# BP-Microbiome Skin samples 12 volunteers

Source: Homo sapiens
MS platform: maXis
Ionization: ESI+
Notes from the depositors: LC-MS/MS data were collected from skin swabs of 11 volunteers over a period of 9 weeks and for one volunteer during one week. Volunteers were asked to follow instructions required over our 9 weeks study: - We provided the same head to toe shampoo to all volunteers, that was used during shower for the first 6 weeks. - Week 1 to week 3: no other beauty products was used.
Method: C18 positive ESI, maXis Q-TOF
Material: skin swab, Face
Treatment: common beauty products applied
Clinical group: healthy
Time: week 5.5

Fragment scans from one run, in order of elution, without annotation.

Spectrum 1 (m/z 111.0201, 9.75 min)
ms2 = {111.0191: 100, 109.0195: 93}

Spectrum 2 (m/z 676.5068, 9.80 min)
ms2 = {117.0907: 100, 175.1332: 51, 281.2486: 51, 173.1550: 43, 473.8407: 39, 563.3720: 39, 115.1157: 36, 397.7724: 36, 676.4999: 35, 226.9543: 34}

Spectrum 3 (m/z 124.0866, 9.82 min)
ms2 = {124.0872: 100, 108.0128: 3}

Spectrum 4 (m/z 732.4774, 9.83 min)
ms2 = {698.4868: 100, 698.9871: 70, 699.4819: 32, 699.9902: 21, 226.9546: 19, 308.2162: 18, 452.0653: 18, 117.0924: 16, 631.9408: 16, 157.1369: 15}

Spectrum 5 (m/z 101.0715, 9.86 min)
ms2 = {101.0709: 100, 100.5076: 45}

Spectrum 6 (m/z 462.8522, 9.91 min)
ms2 = {226.9549: 100, 90.9738: 47, 326.8729: 47, 158.9615: 46, 163.0859: 46, 216.9211: 42, 184.8838: 37, 394.7843: 34, 138.9304: 31, 252.8965: 31}

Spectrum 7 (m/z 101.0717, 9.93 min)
ms2 = {101.0711: 100, 101.0966: 30}

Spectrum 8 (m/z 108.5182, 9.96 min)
ms2 = {98.0139: 100, 96.0124: 12, 97.0113: 12, 100.0346: 12, 106.0161: 11, 97.9534: 10, 100.0082: 10, 86.0038: 10, 96.9936: 10, 88.0250: 7}

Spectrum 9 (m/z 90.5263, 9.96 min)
ms2 = {88.0240: 100, 79.0183: 54, 89.0013: 8, 89.0238: 8, 87.9560: 5}

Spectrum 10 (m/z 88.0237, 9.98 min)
ms2 = {88.0226: 100, 79.0259: 45, 86.0111: 37}

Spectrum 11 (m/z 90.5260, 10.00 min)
ms2 = {88.0225: 100, 87.0033: 27, 79.0179: 27, 80.9030: 8}

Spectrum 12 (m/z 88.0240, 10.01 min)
ms2 = {86.0059: 100, 78.0024: 96, 88.0246: 67}
